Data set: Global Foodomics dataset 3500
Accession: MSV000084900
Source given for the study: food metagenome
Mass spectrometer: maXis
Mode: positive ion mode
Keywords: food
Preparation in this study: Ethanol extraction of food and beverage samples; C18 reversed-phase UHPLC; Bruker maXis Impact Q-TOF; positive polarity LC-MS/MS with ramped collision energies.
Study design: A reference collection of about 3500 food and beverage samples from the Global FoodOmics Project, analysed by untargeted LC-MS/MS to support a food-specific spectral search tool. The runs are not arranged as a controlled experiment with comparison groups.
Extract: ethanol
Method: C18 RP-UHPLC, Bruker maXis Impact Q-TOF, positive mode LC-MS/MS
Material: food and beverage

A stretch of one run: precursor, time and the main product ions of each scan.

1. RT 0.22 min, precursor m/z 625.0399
m/z (Th), norm. int.
331.953, 16
393.971, 21
455.988, 19
475.994, 22
477.989, 49
540.005, 122
541.011, 22
558.015, 44
622.029, 999
623.032, 192

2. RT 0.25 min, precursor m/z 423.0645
m/z (Th), norm. int.
185.042, 291
185.126, 17
186.044, 21
201.007, 12
203.052, 791
204.056, 38
205.061, 15
365.105, 999
366.110, 114
367.114, 43

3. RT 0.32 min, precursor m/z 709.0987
m/z (Th), norm. int.
88.076, 162
89.076, 31
276.117, 26
365.104, 186
366.106, 25
540.004, 38
558.020, 32
622.030, 999
623.037, 83

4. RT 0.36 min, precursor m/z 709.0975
m/z (Th), norm. int.
88.076, 151
365.110, 38
413.980, 37
622.029, 999
623.031, 243
705.989, 65

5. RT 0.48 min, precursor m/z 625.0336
m/z (Th), norm. int.
393.971, 24
413.976, 17
455.987, 24
475.994, 26
477.989, 45
540.006, 121
541.008, 17
558.018, 41
622.029, 999
623.031, 206

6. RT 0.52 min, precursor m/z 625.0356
m/z (Th), norm. int.
393.971, 24
415.973, 16
455.987, 21
475.993, 24
477.989, 45
540.007, 119
541.009, 17
558.018, 37
622.029, 999
623.032, 207

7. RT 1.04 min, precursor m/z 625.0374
m/z (Th), norm. int.
393.970, 24
415.974, 18
455.988, 22
475.994, 29
477.990, 47
540.006, 119
541.008, 17
558.017, 41
622.029, 999
623.032, 206

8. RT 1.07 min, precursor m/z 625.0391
m/z (Th), norm. int.
393.971, 26
413.977, 18
415.974, 17
455.989, 23
475.994, 27
477.989, 43
540.006, 119
558.016, 38
622.029, 999
623.032, 192

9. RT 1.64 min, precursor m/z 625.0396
m/z (Th), norm. int.
393.971, 29
413.977, 17
415.972, 17
455.988, 22
475.993, 24
477.990, 44
540.006, 120
558.016, 42
622.029, 999
623.032, 199

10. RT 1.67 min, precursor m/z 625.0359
m/z (Th), norm. int.
393.971, 25
415.973, 15
455.987, 24
475.994, 24
477.990, 44
540.006, 118
541.008, 19
558.017, 35
622.029, 999
623.032, 208

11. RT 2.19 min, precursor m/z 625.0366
m/z (Th), norm. int.
393.970, 26
413.977, 17
455.988, 21
475.993, 25
477.989, 43
540.007, 120
541.010, 21
558.017, 40
622.029, 999
623.032, 206

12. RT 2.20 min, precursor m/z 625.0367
m/z (Th), norm. int.
393.971, 24
415.973, 18
455.987, 22
475.994, 27
477.990, 44
540.006, 117
541.009, 17
558.016, 38
622.029, 999
623.031, 205

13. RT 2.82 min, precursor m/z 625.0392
m/z (Th), norm. int.
393.970, 27
413.976, 17
455.987, 24
475.994, 28
477.989, 45
540.006, 116
541.008, 17
558.016, 37
622.029, 999
623.032, 200

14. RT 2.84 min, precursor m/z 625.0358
m/z (Th), norm. int.
393.971, 25
413.977, 17
455.987, 23
475.994, 26
477.989, 46
540.006, 124
541.007, 19
558.016, 38
622.029, 999
623.032, 198

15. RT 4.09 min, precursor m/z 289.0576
m/z (Th), norm. int.
81.045, 248
113.016, 157
122.072, 334
123.079, 519
136.022, 288
154.043, 999
156.040, 79
167.995, 111
256.079, 91
289.058, 56

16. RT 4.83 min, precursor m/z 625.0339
m/z (Th), norm. int.
393.971, 25
415.973, 16
455.988, 21
475.992, 23
477.990, 39
540.006, 114
541.009, 17
558.017, 38
622.029, 999
623.032, 205

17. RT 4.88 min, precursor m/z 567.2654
m/z (Th), norm. int.
147.044, 435
188.123, 75
204.103, 274
205.109, 47
316.148, 68
317.148, 52
334.159, 999
335.161, 214
336.157, 68
421.225, 48

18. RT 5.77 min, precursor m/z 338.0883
m/z (Th), norm. int.
123.078, 34
125.099, 34
166.987, 138
167.993, 999
168.995, 83
169.990, 113
320.079, 306
321.085, 81
322.074, 39
338.088, 249

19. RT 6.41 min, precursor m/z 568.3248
m/z (Th), norm. int.
104.107, 288
123.043, 94
184.073, 999
197.079, 72
226.083, 70
256.097, 109
299.115, 97
312.123, 210
326.135, 112
423.236, 75

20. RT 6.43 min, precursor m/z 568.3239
m/z (Th), norm. int.
104.106, 240
123.042, 147
137.058, 81
184.073, 999
185.078, 128
209.079, 141
312.122, 160
326.141, 80
368.182, 122
423.236, 125

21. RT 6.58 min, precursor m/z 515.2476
m/z (Th), norm. int.
104.108, 191
123.042, 311
124.997, 94
181.085, 92
184.073, 999
197.079, 127
237.108, 248
267.126, 108
311.144, 110
325.166, 86

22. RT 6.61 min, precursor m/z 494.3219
m/z (Th), norm. int.
86.096, 63
97.063, 56
104.107, 212
123.041, 71
123.083, 63
137.057, 71
181.084, 56
184.074, 999
185.077, 60
476.319, 79

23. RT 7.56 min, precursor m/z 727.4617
m/z (Th), norm. int.
123.041, 85
137.059, 54
181.084, 37
184.073, 57
193.082, 31
197.077, 37
209.078, 55
211.097, 33
311.145, 32
727.460, 999

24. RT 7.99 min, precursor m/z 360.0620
m/z (Th), norm. int.
85.066, 33
99.044, 48
123.080, 64
224.039, 542
225.045, 107
226.057, 33
257.018, 414
258.019, 46
358.370, 63
360.061, 999

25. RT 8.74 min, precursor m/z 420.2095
m/z (Th), norm. int.
97.062, 67
104.107, 67
123.041, 91
123.081, 105
125.000, 95
167.993, 327
179.069, 98
184.073, 999
320.078, 269
322.077, 66

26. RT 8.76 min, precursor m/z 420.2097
m/z (Th), norm. int.
86.097, 80
97.065, 49
123.042, 83
123.081, 58
125.000, 142
167.993, 395
184.073, 999
185.074, 60
235.098, 52
320.076, 231

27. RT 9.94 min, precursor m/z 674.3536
m/z (Th), norm. int.
167.993, 292
320.077, 999
321.080, 177
322.075, 77
337.274, 161
394.113, 140
412.124, 564
413.128, 124
671.487, 134
674.354, 717

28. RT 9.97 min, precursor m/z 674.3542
m/z (Th), norm. int.
167.993, 305
302.067, 82
320.078, 999
321.080, 177
322.075, 99
337.273, 166
394.115, 169
412.124, 544
413.128, 105
674.354, 746

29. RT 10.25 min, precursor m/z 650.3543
m/z (Th), norm. int.
167.993, 374
302.068, 99
313.274, 235
320.077, 999
321.080, 221
322.073, 80
394.113, 171
412.125, 530
413.126, 156
650.354, 926

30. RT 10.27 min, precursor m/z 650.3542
m/z (Th), norm. int.
123.041, 120
167.993, 316
313.274, 209
320.077, 999
321.081, 198
338.087, 105
394.114, 173
412.125, 540
413.128, 138
650.354, 721
